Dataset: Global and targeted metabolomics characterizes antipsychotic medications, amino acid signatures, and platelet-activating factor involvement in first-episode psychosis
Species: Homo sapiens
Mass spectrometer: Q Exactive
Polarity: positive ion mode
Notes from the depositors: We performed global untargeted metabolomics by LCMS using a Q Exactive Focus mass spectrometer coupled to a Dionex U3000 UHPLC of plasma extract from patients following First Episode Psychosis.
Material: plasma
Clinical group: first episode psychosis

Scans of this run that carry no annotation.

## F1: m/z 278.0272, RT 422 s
strong (>30%): 56.965 231.996 250.006
medium (5-30%): 73.991 236.071 255.011
weak (<5%): 273.020

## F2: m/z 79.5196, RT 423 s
strong (>30%): 56.965
medium (5-30%): 53.003
weak (<5%): 63.998

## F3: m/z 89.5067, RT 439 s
strong (>30%): 55.935 56.965 72.937

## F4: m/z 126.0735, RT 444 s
strong (>30%): 56.965 84.960
medium (5-30%): 71.952 93.037 102.970 120.981

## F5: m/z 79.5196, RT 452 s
strong (>30%): 56.965
medium (5-30%): 53.003

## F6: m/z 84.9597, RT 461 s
strong (>30%): 56.965
medium (5-30%): 71.952 84.960
weak (<5%): 53.003

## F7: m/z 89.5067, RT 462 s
strong (>30%): 55.935 56.965
medium (5-30%): 72.937
weak (<5%): 52.646 74.676 78.557 80.679 87.448

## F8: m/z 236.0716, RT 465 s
strong (>30%): 56.965 231.994
medium (5-30%): 55.935 73.991
weak (<5%): 55.055 65.933 69.070 114.972 144.865 236.072

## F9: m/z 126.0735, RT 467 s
strong (>30%): 56.965 84.960
medium (5-30%): 71.952 102.970 120.981
weak (<5%): 93.037

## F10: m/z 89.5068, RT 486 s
strong (>30%): 55.935 56.965
medium (5-30%): 72.937
weak (<5%): 67.178

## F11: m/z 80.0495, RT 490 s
strong (>30%): 56.965
medium (5-30%): 53.003 54.034 62.081 80.050
weak (<5%): 56.086 64.011

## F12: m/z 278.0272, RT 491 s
strong (>30%): 56.965 231.995 250.006
medium (5-30%): 236.072 255.011 273.022
weak (<5%): 73.991 74.975 213.984 232.998 251.009

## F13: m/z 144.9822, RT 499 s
strong (>30%): 62.929 121.966
medium (5-30%): 56.965 84.960 88.076 97.008 102.970 122.019

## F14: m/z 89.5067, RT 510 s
strong (>30%): 56.965
medium (5-30%): 55.935 57.935 72.937
weak (<5%): 54.938

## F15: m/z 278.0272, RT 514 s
strong (>30%): 56.965 231.995 250.006
medium (5-30%): 236.072 255.011 273.022
weak (<5%): 73.991 74.975 213.984 232.998 251.010

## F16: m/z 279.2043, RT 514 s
strong (>30%): 56.965 250.006 279.204
medium (5-30%): 231.995 233.991
weak (<5%): 67.054 68.971 73.991 95.086 232.997 266.236

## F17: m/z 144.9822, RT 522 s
strong (>30%): 62.929 121.966
medium (5-30%): 56.965 84.960 88.076 97.008 122.019

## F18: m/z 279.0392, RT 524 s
strong (>30%): 56.965 231.995 250.006 279.040
medium (5-30%): 255.010
weak (<5%): 73.991 149.024 232.998 251.008

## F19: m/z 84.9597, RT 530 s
strong (>30%): 56.965
medium (5-30%): 84.960
weak (<5%): 71.952

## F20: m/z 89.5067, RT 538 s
strong (>30%): 55.935 56.965
medium (5-30%): 57.935 72.937
weak (<5%): 62.038

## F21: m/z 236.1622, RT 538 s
strong (>30%): 56.965 236.162
medium (5-30%): 73.991 231.994
weak (<5%): 55.055 55.935 55.988 57.070 57.990 87.080 110.148 115.977 171.018 196.169

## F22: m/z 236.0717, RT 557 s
strong (>30%): 56.965 231.995
medium (5-30%): 55.935 73.991 81.070 196.170
weak (<5%): 91.923 131.086 195.240

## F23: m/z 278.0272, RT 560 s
strong (>30%): 56.965 231.995 250.006
medium (5-30%): 73.991 236.072 255.011 273.022
weak (<5%): 213.984 251.008

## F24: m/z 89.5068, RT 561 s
strong (>30%): 55.935 56.965
medium (5-30%): 57.935 72.937
weak (<5%): 70.947

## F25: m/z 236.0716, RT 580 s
strong (>30%): 56.965 231.994
medium (5-30%): 55.935 73.991 74.976 196.169 236.072
weak (<5%): 55.055 96.877

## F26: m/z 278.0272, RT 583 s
strong (>30%): 56.965 231.995 250.006
medium (5-30%): 73.992 91.924 236.071 255.012
weak (<5%): 273.023

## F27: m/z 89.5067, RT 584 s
strong (>30%): 56.965
medium (5-30%): 55.935 57.935 72.937

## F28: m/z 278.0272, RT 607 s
strong (>30%): 56.965 231.995 250.006
medium (5-30%): 73.992 236.072 255.011
weak (<5%): 273.022

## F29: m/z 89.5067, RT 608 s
strong (>30%): 56.965 57.935
medium (5-30%): 55.935 72.937
weak (<5%): 55.937 75.931 83.978

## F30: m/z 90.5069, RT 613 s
strong (>30%): 56.965 57.935
medium (5-30%): 59.931 72.937
weak (<5%): 59.954 74.977

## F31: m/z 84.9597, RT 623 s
strong (>30%): 56.965
medium (5-30%): 53.003 71.952 84.960

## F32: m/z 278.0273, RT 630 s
strong (>30%): 56.965 231.995 250.006
medium (5-30%): 236.072 255.012 273.022
weak (<5%): 73.991 74.976 213.985 232.998 251.009

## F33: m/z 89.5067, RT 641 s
strong (>30%): 55.935 56.965 57.935
medium (5-30%): 72.937
weak (<5%): 54.938

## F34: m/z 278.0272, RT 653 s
strong (>30%): 56.965 231.995 250.006
medium (5-30%): 73.991 236.072 255.011
weak (<5%): 251.009

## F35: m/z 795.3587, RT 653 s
strong (>30%): 409.175
medium (5-30%): 86.097 184.074 410.180 795.351

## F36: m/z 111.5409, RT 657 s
strong (>30%): 57.935 59.930
medium (5-30%): 56.003 74.938

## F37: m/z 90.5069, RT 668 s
strong (>30%): 56.965 57.935
medium (5-30%): 55.935 59.931
weak (<5%): 54.996 73.010

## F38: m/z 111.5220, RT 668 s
strong (>30%): 57.935 59.931
medium (5-30%): 74.938
weak (<5%): 58.972

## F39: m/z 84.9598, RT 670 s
strong (>30%): 56.965
medium (5-30%): 71.952 74.086 84.960

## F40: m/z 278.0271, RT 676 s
strong (>30%): 56.965 231.995 250.006
medium (5-30%): 73.991 236.072 255.011 273.021
weak (<5%): 74.975 213.985 251.009

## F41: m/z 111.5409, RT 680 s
strong (>30%): 57.935 59.931
medium (5-30%): 97.845
weak (<5%): 52.824 55.799 56.402 67.861 75.325 77.407 105.321

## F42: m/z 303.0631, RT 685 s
strong (>30%): 59.991 88.022 116.053 303.063
medium (5-30%): 56.965 92.027 159.169 227.123 277.035

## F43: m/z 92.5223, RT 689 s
strong (>30%): 52.019 59.931
medium (5-30%): 60.958 61.928 62.929
weak (<5%): 52.995 60.931 63.928

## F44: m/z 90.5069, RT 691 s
strong (>30%): 56.965 57.935
medium (5-30%): 55.935 59.931
weak (<5%): 50.983 53.060 72.937

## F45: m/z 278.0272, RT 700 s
strong (>30%): 56.965 231.995 250.006
medium (5-30%): 73.991 236.072 255.011 273.022
weak (<5%): 81.070 213.986 251.009

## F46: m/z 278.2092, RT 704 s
strong (>30%): 56.965 231.995 250.006
medium (5-30%): 255.011 278.209
weak (<5%): 67.054 73.992 81.070 95.086 232.998 236.072 273.020

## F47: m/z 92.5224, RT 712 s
strong (>30%): 59.931
medium (5-30%): 52.019 60.958 61.928 62.929

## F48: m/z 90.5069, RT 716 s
strong (>30%): 56.965 57.935
medium (5-30%): 55.935 59.931
weak (<5%): 72.937

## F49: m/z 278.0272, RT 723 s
strong (>30%): 56.965 231.995 250.006
medium (5-30%): 104.107 149.023 236.072 255.012
weak (<5%): 58.066 67.054 73.991 86.096 184.073 251.008 273.022

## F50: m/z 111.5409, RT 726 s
strong (>30%): 57.935 59.931
weak (<5%): 56.965 74.937 91.921 97.010

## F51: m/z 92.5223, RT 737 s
strong (>30%): 52.019 59.931
medium (5-30%): 60.958 61.928
weak (<5%): 60.931 62.930 63.928

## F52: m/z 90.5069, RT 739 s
strong (>30%): 56.965 57.935 59.931
medium (5-30%): 72.937
weak (<5%): 55.935 64.965 74.937 88.873

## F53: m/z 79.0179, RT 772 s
strong (>30%): 53.003 63.998
medium (5-30%): 52.019 53.039 55.018 56.800 56.965 61.011 79.021
weak (<5%): 54.227 57.483 61.597 66.890 68.004

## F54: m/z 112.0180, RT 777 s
strong (>30%): 57.935 59.931
medium (5-30%): 61.928
weak (<5%): 51.987 74.937

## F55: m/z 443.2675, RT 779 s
strong (>30%): 56.965 443.267
medium (5-30%): 341.236 359.248
weak (<5%): 71.952 114.091 184.074 323.227

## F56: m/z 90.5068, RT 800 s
strong (>30%): 56.965 57.935 59.931
weak (<5%): 58.063 65.039 67.011 72.937

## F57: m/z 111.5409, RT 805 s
strong (>30%): 57.935 59.931

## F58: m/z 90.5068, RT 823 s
strong (>30%): 56.965 57.935 59.931
weak (<5%): 55.935

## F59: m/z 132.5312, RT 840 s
strong (>30%): 57.935 59.931 116.972
medium (5-30%): 61.928 115.964 117.960 118.968
weak (<5%): 62.929 74.938

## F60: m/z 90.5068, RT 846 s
strong (>30%): 56.965 57.935 59.931
weak (<5%): 55.935 65.039

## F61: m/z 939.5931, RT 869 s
strong (>30%): 939.596
medium (5-30%): 219.174 827.985
weak (<5%): 73.978 90.900 117.147 203.143 872.501

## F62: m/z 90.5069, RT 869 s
strong (>30%): 57.935 59.931
medium (5-30%): 56.965
weak (<5%): 55.935 65.039 72.937

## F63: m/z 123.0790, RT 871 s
strong (>30%): 56.965
medium (5-30%): 82.052 95.049
weak (<5%): 79.018
